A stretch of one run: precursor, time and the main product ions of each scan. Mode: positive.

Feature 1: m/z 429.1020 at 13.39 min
strong (>30%): 73.050 147.071 149.050 212.244 230.254 324.997 415.156
medium (5-30%): 231.255 325.994 416.161

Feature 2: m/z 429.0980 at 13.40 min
strong (>30%): 73.051 147.071 230.255 415.159
medium (5-30%): 149.050 207.038 212.244 324.998 341.026 416.163

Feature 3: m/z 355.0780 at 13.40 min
strong (>30%): 73.050 250.980 251.974 252.955 267.011
medium (5-30%): 88.025 116.056 267.999 268.984 269.008

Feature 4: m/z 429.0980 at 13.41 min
strong (>30%): 73.050 147.071 230.255 415.155
medium (5-30%): 149.050 207.039 212.246 324.996 325.994 341.025

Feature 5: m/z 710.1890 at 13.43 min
strong (>30%): 710.184
medium (5-30%): 347.227
weak (<5%): 291.246 348.237 403.257 521.251 683.511 708.175

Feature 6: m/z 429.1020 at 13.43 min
strong (>30%): 147.070 230.253 415.159
medium (5-30%): 73.052 133.112 149.050 212.248 326.000 401.141 416.161

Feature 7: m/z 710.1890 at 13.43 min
strong (>30%): 710.183
medium (5-30%): 347.228 683.500
weak (<5%): 319.230 348.228 370.077 403.253 670.251 684.495 708.190

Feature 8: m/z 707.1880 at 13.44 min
strong (>30%): 707.183
weak (<5%): 512.167 513.174 526.178 527.193

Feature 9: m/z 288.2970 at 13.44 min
strong (>30%): 70.069 88.079 106.092 288.298
medium (5-30%): 85.105 89.083 102.096 205.023 248.997 250.977

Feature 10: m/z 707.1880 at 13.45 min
strong (>30%): 707.184
weak (<5%): 354.378 355.387 407.281 511.177 512.163 513.156 526.169 587.160 681.549

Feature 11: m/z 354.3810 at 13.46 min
strong (>30%): 186.191 354.382
medium (5-30%): 88.080 102.095 116.110 187.195
weak (<5%): 256.269

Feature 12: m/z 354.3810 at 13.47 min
strong (>30%): 186.191 354.381
medium (5-30%): 85.106 88.080 102.096 187.196
weak (<5%): 186.228

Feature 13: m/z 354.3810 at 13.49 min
strong (>30%): 186.190 354.383
medium (5-30%): 88.080 102.094 187.195
weak (<5%): 116.111 130.125 166.993

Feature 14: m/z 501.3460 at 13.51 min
strong (>30%): 281.062 305.992 334.018 446.151 447.150 501.346
medium (5-30%): 292.981 362.054 390.085 420.168

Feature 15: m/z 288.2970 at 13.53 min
strong (>30%): 70.069 88.079 106.091 288.298
medium (5-30%): 85.106 102.096 206.997 248.995 270.281 270.294

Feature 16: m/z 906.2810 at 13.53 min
strong (>30%): 221.091 281.059 341.027 355.079
medium (5-30%): 147.071 149.050 207.039 267.008 342.027 400.995

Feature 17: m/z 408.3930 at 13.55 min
strong (>30%): 240.239 380.399
medium (5-30%): 212.209 212.245 230.255 241.242 254.255 381.406 408.392
weak (<5%): 86.064

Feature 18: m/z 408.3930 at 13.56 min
strong (>30%): 240.239 380.397
medium (5-30%): 72.047 212.207 212.243 230.255 241.243 254.253 381.402 408.395

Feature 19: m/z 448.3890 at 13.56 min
strong (>30%): 240.241 364.105 406.119 407.122
medium (5-30%): 105.074 141.983 145.108 207.036 292.983 408.115

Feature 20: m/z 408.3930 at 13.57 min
strong (>30%): 240.240 380.398
medium (5-30%): 212.207 212.243 213.247 230.255 241.242 254.254 381.401 408.392

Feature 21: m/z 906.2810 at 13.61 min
strong (>30%): 221.091 281.059 341.026 355.079
medium (5-30%): 147.071 149.050 207.039 267.007 342.028 429.100

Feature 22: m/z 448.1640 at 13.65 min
strong (>30%): 448.166
medium (5-30%): 141.983 183.994 224.966 266.979 306.999 320.006 406.150
weak (<5%): 165.984 248.969

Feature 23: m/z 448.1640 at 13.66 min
strong (>30%): 448.166
medium (5-30%): 141.983 183.996 224.966 248.969 266.978 307.000 320.006 406.153 407.156

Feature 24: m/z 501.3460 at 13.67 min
strong (>30%): 501.347
medium (5-30%): 147.074 149.052 281.058 326.974 457.348 458.364 471.346
weak (<5%): 390.101 433.126

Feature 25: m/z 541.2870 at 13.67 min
strong (>30%): 465.269 467.274
medium (5-30%): 183.024 209.044 249.072 315.127 317.128 466.271 468.276 469.286

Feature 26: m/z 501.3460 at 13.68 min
strong (>30%): 501.343
medium (5-30%): 161.143 265.021 281.055 425.334 432.126 433.132 457.351 469.335 471.337

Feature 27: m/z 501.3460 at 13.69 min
strong (>30%): 501.342
medium (5-30%): 147.071 149.049 249.996 262.174 281.065 459.388 460.966 462.180 471.332

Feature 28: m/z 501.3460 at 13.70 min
strong (>30%): 281.057 501.341
medium (5-30%): 73.050 147.073 188.110 288.292 326.974 326.991 457.350 469.311

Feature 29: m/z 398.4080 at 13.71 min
strong (>30%): 230.255
medium (5-30%): 95.088 212.244 213.193 213.241 231.260

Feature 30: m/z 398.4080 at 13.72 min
strong (>30%): 230.255
medium (5-30%): 95.091 105.075 212.243 213.190 231.258

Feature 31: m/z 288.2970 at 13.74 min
strong (>30%): 88.081 106.091 288.295
medium (5-30%): 70.069 102.095 226.258
weak (<5%): 150.071 203.011 244.113

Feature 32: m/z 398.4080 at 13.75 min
strong (>30%): 230.255
medium (5-30%): 81.075 95.090 105.074 109.105 135.121 147.122 212.244 213.192 231.256

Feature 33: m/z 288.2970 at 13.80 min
strong (>30%): 70.067 88.079 106.090
medium (5-30%): 57.076 71.090 102.094 124.091 216.083 250.976 288.297

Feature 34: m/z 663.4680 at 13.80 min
strong (>30%): 327.087 383.150 439.214 495.278
medium (5-30%): 384.155 440.218 496.281 551.345

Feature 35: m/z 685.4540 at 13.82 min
strong (>30%): 685.452
weak (<5%): 97.101 137.022 193.061 220.179 529.374 529.806 538.991 670.348

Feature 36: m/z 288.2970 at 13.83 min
strong (>30%): 70.069 88.081 106.090 288.299
medium (5-30%): 57.075 102.099 179.001 222.949 249.000 270.291

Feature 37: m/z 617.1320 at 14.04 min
strong (>30%): 617.134
weak (<5%): 617.487

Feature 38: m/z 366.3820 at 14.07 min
strong (>30%): 284.303
medium (5-30%): 88.079 102.095 285.308

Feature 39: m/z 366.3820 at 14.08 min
strong (>30%): 284.303
medium (5-30%): 88.080 102.094 200.207 285.307

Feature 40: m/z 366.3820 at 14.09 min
strong (>30%): 284.304
medium (5-30%): 88.078 102.095 165.983 200.207 285.307

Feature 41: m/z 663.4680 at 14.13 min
strong (>30%): 383.148 439.213 495.277
medium (5-30%): 327.088 328.087 384.154 440.218 496.279 551.339

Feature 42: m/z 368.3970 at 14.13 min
strong (>30%): 200.206 368.399
medium (5-30%): 88.078 102.097 166.999 201.209 324.336 326.973
weak (<5%): 165.979 270.287

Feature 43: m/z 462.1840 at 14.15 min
strong (>30%): 462.182
medium (5-30%): 141.983 266.980 306.999 320.005 420.171
weak (<5%): 183.993 224.968 421.168 444.172

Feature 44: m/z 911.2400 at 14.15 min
strong (>30%): 911.234
weak (<5%): 124.092 125.099 147.071 221.091 223.086 281.058 889.364

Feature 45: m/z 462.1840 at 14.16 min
strong (>30%): 462.181
medium (5-30%): 141.983 183.995 266.979 306.998 320.008 420.170
weak (<5%): 224.968 248.964 444.169

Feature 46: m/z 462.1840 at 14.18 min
strong (>30%): 462.181
medium (5-30%): 141.983 248.966 266.978 306.995 320.007 420.173 421.170 444.169
weak (<5%): 183.997

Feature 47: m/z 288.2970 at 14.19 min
strong (>30%): 70.068 88.080 106.090
medium (5-30%): 71.072 71.090 102.094 222.946 248.995 270.279 271.292

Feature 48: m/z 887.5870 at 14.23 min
strong (>30%): 645.359 887.588
medium (5-30%): 646.362
weak (<5%): 405.144

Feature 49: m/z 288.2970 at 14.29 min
strong (>30%): 70.068 88.079 106.091 288.298
medium (5-30%): 102.093 180.883 222.942 247.025 248.999 270.284

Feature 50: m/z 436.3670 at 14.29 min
strong (>30%): 91.058
medium (5-30%): 92.061 106.070 165.075 166.083 181.107

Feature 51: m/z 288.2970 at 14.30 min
strong (>30%): 70.070 88.080 106.092 288.299
medium (5-30%): 102.095 179.010 248.995 250.979 252.957 271.288

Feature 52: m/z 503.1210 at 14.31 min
strong (>30%): 147.069 265.026 281.061 326.975
medium (5-30%): 73.051 149.050 248.993 282.057 283.057 327.977

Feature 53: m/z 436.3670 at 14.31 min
strong (>30%): 91.058
medium (5-30%): 92.061 106.070 166.082 181.107
weak (<5%): 165.074

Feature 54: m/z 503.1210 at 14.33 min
strong (>30%): 147.071 149.050 281.059 282.061 326.971
medium (5-30%): 73.050 248.999 265.030 266.026 283.061

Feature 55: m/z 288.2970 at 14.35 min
strong (>30%): 88.079 106.090 288.299
medium (5-30%): 70.067 102.093 178.974 196.984 205.023 225.015 248.992

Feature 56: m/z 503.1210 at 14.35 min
strong (>30%): 147.072 265.027 281.056 282.061 326.971
medium (5-30%): 73.052 223.089 248.997 328.971 462.187

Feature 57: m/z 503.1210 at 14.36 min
strong (>30%): 147.072 265.028 266.029 281.059 282.062 462.179
medium (5-30%): 149.050 248.991 249.992 328.984

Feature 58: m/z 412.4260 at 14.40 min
strong (>30%): 230.255
medium (5-30%): 212.244 227.208 231.258
weak (<5%): 213.247

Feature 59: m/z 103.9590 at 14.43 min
strong (>30%): 65.042 66.052 77.044 92.054 93.067
medium (5-30%): 79.060 80.055 91.047 93.058

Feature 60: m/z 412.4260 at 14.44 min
strong (>30%): 230.255
medium (5-30%): 212.243 227.207 231.258

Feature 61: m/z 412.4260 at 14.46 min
strong (>30%): 230.255
medium (5-30%): 212.243 227.208 231.258

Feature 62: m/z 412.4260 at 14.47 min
strong (>30%): 230.255
medium (5-30%): 212.244 227.207 231.258

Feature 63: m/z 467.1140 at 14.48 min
strong (>30%): 467.114
weak (<5%): 85.106 200.113 200.239 225.210 240.239 258.046 298.997 345.158 420.174

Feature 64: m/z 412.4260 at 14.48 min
strong (>30%): 230.255
medium (5-30%): 212.243 227.208 231.258

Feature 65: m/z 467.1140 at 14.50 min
strong (>30%): 467.116
weak (<5%): 59.053 91.064 163.992 200.071 230.263 258.160 270.287 298.316 362.170

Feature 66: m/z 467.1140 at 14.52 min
strong (>30%): 467.113
medium (5-30%): 224.061 298.321 346.149
weak (<5%): 114.960 151.044 167.958 251.961 268.299 362.182

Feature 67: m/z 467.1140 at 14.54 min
strong (>30%): 467.111
medium (5-30%): 116.106 141.981 280.304 282.236 298.308 345.141
weak (<5%): 156.136 184.210 254.818

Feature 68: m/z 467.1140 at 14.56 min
strong (>30%): 467.115
medium (5-30%): 140.042 170.973 296.341 307.990 374.308 390.089 406.131 420.168 448.140

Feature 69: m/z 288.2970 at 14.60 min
strong (>30%): 88.079 106.091 288.297
medium (5-30%): 70.071 89.083 102.101 107.869 108.071 270.283 271.277

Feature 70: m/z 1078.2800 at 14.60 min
strong (>30%): 1077.288 1078.288

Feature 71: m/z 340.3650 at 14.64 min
strong (>30%): 88.078 102.096 340.361
medium (5-30%): 83.095 93.074 116.116 117.119 130.129 228.243 296.302

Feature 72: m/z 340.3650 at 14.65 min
strong (>30%): 340.367
medium (5-30%): 74.062 88.080 93.073 102.095 116.110 119.087 130.127 201.207 270.282

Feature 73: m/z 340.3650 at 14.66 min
strong (>30%): 88.078 102.096 340.367
medium (5-30%): 72.083 88.026 98.067 103.095 116.108 185.089 289.886

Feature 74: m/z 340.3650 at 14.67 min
strong (>30%): 88.079 340.365
medium (5-30%): 71.088 77.041 97.104 100.077 102.099 108.090 190.131 214.220

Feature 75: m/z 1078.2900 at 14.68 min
strong (>30%): 1077.288 1078.289

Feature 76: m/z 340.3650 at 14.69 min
strong (>30%): 340.364
medium (5-30%): 71.053 71.087 83.084 86.069 88.081 102.094 116.114 130.130 321.319

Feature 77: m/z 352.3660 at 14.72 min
strong (>30%): 352.366
medium (5-30%): 86.101
weak (<5%): 87.100 142.130 156.144

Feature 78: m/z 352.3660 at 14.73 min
strong (>30%): 352.366
medium (5-30%): 86.100
weak (<5%): 84.087 87.103 156.143

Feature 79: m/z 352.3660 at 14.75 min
strong (>30%): 352.366
medium (5-30%): 86.100
weak (<5%): 87.104 142.130 156.143

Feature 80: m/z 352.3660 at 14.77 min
strong (>30%): 352.366
medium (5-30%): 86.100
weak (<5%): 84.085 112.081 140.113 142.127 156.143

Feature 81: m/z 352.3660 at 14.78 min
strong (>30%): 86.100 352.365
weak (<5%): 84.086 112.078

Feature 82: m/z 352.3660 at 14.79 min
strong (>30%): 352.366
medium (5-30%): 86.101
weak (<5%): 69.073 84.083 87.103 95.088 142.128 156.144

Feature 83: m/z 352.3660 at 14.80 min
strong (>30%): 352.367
medium (5-30%): 86.101
weak (<5%): 69.075 87.102 105.957 112.078 142.124 156.142 229.054

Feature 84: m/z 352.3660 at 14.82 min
strong (>30%): 352.366
medium (5-30%): 86.100
weak (<5%): 69.075 99.066 140.115 142.125 156.145 212.011 213.006 270.068

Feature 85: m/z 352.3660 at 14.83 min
strong (>30%): 86.101 352.367
medium (5-30%): 99.062 142.118 156.145
weak (<5%): 71.090 72.049 81.073 164.983 188.013

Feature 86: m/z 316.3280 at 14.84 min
strong (>30%): 70.069 88.078 106.090 316.329
medium (5-30%): 83.093 89.083 120.916 180.095 227.021 298.316

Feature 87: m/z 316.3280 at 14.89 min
strong (>30%): 88.079 106.090 316.327
medium (5-30%): 70.057 70.067 77.039 231.163 262.129 271.097 299.331

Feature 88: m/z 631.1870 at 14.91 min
strong (>30%): 631.187
weak (<5%): 183.956 205.056 208.041 223.077 252.162 317.214 376.138 505.402 529.074

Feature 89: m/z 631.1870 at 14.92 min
strong (>30%): 631.184
weak (<5%): 73.051 209.034 269.015 289.192 388.390 522.578 541.141 602.939

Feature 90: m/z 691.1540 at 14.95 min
strong (>30%): 691.152

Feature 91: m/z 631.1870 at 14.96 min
strong (>30%): 631.186
weak (<5%): 120.996 183.055 225.039 269.004 269.992 271.079 358.318 571.034

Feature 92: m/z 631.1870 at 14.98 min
strong (>30%): 631.184
weak (<5%): 183.120 207.043 284.052 318.199 320.837 327.997 428.204 452.256 588.504

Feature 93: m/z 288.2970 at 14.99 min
strong (>30%): 70.070 88.080 106.090 288.298
medium (5-30%): 71.090 102.093 107.093 226.258 250.970 270.292

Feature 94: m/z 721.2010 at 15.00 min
strong (>30%): 721.200
weak (<5%): 240.086 357.088

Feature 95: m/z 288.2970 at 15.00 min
strong (>30%): 88.079 106.089 288.295
medium (5-30%): 70.071 89.081 102.089 178.959 222.944 226.264 270.291

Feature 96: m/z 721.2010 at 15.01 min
strong (>30%): 721.200
weak (<5%): 721.484

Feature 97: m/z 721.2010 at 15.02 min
strong (>30%): 721.200
weak (<5%): 534.686

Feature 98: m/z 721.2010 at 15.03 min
strong (>30%): 721.201
weak (<5%): 244.276 717.165

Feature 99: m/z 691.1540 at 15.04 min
strong (>30%): 691.155
weak (<5%): 669.832

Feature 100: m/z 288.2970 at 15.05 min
strong (>30%): 88.080 106.091 288.297
medium (5-30%): 70.068 102.095 106.076 244.269 250.974 271.278 271.302
